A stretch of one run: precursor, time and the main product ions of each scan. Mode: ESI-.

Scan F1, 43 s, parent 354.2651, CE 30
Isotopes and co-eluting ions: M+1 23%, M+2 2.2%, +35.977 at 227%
strong (>30%): 99.9248 218.1858
medium (5-30%): 295.2730 218.1649 114.8378 271.8488 131.8500

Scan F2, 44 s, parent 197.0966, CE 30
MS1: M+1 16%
strong (>30%): 197.0966
medium (5-30%): 182.0730

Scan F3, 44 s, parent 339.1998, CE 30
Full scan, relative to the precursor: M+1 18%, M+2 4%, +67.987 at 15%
strong (>30%): 339.1999
weak (<5%): 183.0114 174.9915

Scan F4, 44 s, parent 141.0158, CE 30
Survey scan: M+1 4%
strong (>30%): 141.0197 141.0446

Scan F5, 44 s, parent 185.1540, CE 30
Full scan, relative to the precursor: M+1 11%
strong (>30%): 185.1540
weak (<5%): 140.8960 158.0354

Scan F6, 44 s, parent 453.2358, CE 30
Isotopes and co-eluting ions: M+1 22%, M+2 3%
strong (>30%): 220.7345 137.1162 93.2666 82.0035 89.6335

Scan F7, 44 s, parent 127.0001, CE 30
strong (>30%): 91.5059 78.3726

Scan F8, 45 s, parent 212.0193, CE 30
strong (>30%): 148.1122 146.0964 92.0493 141.0003
medium (5-30%): 136.0426 156.0115 134.0268

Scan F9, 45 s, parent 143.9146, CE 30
strong (>30%): 99.9245
medium (5-30%): 143.9148
weak (<5%): 75.9331

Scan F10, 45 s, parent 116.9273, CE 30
strong (>30%): 116.9272
medium (5-30%): 99.9246
weak (<5%): 90.0086

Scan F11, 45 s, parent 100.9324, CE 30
strong (>30%): 100.9322
weak (<5%): 92.3359 70.6213

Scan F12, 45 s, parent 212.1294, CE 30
strong (>30%): 148.1122 146.0964
medium (5-30%): 141.0004 92.0493 136.0428 156.0116 134.0270

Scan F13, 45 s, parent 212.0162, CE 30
strong (>30%): 148.1121 146.0966
medium (5-30%): 141.0006 92.0493 136.0426 156.0115 212.0124 134.0273

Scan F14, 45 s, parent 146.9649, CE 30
strong (>30%): 128.6644 107.0378 81.2054 75.2221

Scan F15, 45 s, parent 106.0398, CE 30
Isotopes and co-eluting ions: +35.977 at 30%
strong (>30%): 106.0399
weak (<5%): 76.3930

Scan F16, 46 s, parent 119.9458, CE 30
strong (>30%): 116.5933 88.6879

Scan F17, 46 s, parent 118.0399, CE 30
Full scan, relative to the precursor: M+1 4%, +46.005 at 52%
strong (>30%): 118.0398 91.0287 100.9244

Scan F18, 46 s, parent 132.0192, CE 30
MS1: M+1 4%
strong (>30%): 91.0293 77.0132 132.0193
medium (5-30%): 79.0785

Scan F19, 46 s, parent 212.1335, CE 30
strong (>30%): 148.1121 146.0965 141.0004
medium (5-30%): 92.0493 136.0426 156.0116 134.0269

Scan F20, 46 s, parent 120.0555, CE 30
strong (>30%): 120.0556
weak (<5%): 72.0979 81.3042

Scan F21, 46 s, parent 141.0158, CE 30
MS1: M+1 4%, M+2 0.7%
strong (>30%): 141.0192 114.0084

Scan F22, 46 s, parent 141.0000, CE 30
strong (>30%): 114.0086

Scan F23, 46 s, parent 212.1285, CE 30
strong (>30%): 148.1121 146.0965 141.0004
medium (5-30%): 92.0493 136.0427 156.0116 134.0266

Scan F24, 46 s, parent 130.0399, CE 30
strong (>30%): 130.0400
medium (5-30%): 89.0134

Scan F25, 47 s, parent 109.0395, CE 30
strong (>30%): 109.0395
medium (5-30%): 82.0283 74.3032 97.7426 86.0866 86.7075 89.3453 71.8708 107.4395 77.8264

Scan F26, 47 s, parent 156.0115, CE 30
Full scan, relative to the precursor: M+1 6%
strong (>30%): 156.0115 92.0493
weak (<5%): 129.0446 78.9718 123.1014

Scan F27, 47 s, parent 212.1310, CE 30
strong (>30%): 148.1122 146.0964
medium (5-30%): 92.0493 141.0003 136.0426 156.0115 134.0273 212.1332

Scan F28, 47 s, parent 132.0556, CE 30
strong (>30%): 132.0556 91.0288 77.0130

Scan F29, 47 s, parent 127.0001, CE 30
strong (>30%): 82.1902

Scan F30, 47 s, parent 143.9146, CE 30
strong (>30%): 99.9245
medium (5-30%): 143.9141
weak (<5%): 118.9455

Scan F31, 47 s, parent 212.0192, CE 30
strong (>30%): 148.1121 146.0965 92.0493
medium (5-30%): 141.0004 136.0425 156.0114 134.0271

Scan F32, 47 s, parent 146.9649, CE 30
strong (>30%): 82.0128 79.0165 109.0811 86.1231 115.0345 115.9162 71.1023 119.0225 87.9306 73.0590

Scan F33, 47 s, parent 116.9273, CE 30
strong (>30%): 116.9271
medium (5-30%): 99.9246
weak (<5%): 90.0083 73.0288

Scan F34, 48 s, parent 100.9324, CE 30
strong (>30%): 100.9322
weak (<5%): 71.3889

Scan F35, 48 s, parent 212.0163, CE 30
strong (>30%): 148.1122 146.0964
medium (5-30%): 92.0492 141.0004 156.0115 136.0426 134.0272

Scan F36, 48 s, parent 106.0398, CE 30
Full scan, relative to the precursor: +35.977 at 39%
strong (>30%): 106.0399
weak (<5%): 95.6769 85.2734

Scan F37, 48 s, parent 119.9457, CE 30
strong (>30%): 108.8591 79.0286

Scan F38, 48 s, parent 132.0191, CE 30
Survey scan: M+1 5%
strong (>30%): 77.0134 91.0290 132.0187
medium (5-30%): 73.9127

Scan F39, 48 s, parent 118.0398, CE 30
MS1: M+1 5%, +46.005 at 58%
strong (>30%): 118.0399 91.0290 100.9249

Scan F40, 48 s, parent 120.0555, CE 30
strong (>30%): 120.0555
medium (5-30%): 98.8250 79.7826
weak (<5%): 73.1987

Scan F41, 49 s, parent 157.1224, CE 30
strong (>30%): 157.1225
medium (5-30%): 113.9252 98.9377 130.0401
weak (<5%): 116.0247 89.0131 93.0525 74.9603 120.0178 119.0639 108.1441

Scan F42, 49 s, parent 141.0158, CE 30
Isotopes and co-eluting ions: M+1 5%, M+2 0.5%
strong (>30%): 141.0197
medium (5-30%): 114.0092 75.2735 72.5355

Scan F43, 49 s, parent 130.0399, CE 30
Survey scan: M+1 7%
strong (>30%): 130.0399
medium (5-30%): 89.0133 75.7804 76.4071 127.3110

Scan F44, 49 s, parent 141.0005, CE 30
strong (>30%): 95.1065 76.1989

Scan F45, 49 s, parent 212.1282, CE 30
strong (>30%): 148.1122 146.0965
medium (5-30%): 141.0005 92.0494 136.0427 156.0113

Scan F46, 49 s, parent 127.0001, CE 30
strong (>30%): 86.4410

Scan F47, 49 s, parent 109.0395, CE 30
strong (>30%): 109.0395
medium (5-30%): 82.0284 105.9641 77.0990

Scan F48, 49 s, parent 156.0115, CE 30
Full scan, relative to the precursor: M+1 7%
strong (>30%): 156.0115 92.0493
weak (<5%): 129.0447 102.0086 79.9798 78.9723

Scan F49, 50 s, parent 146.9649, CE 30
strong (>30%): 135.3466 123.7785 127.7671 84.1154

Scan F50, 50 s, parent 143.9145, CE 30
strong (>30%): 99.9245
medium (5-30%): 143.9147
weak (<5%): 101.8781

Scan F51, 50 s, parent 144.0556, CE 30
strong (>30%): 99.9245
medium (5-30%): 144.0556
weak (<5%): 77.1023

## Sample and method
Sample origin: Homo sapiens
Instrument: Thermo Q Exactive HF hybrid Orbitrap
Study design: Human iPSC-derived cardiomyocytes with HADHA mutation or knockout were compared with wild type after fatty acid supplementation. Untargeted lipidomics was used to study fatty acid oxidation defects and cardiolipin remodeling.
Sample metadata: mass range: lowmz; method: reversed phase C18, negative mode; treatment: fatty acid supplementation; material: iPSC-derived cardiomyocytes; genotype: HADHA mutant; time: 6 days
Dataset: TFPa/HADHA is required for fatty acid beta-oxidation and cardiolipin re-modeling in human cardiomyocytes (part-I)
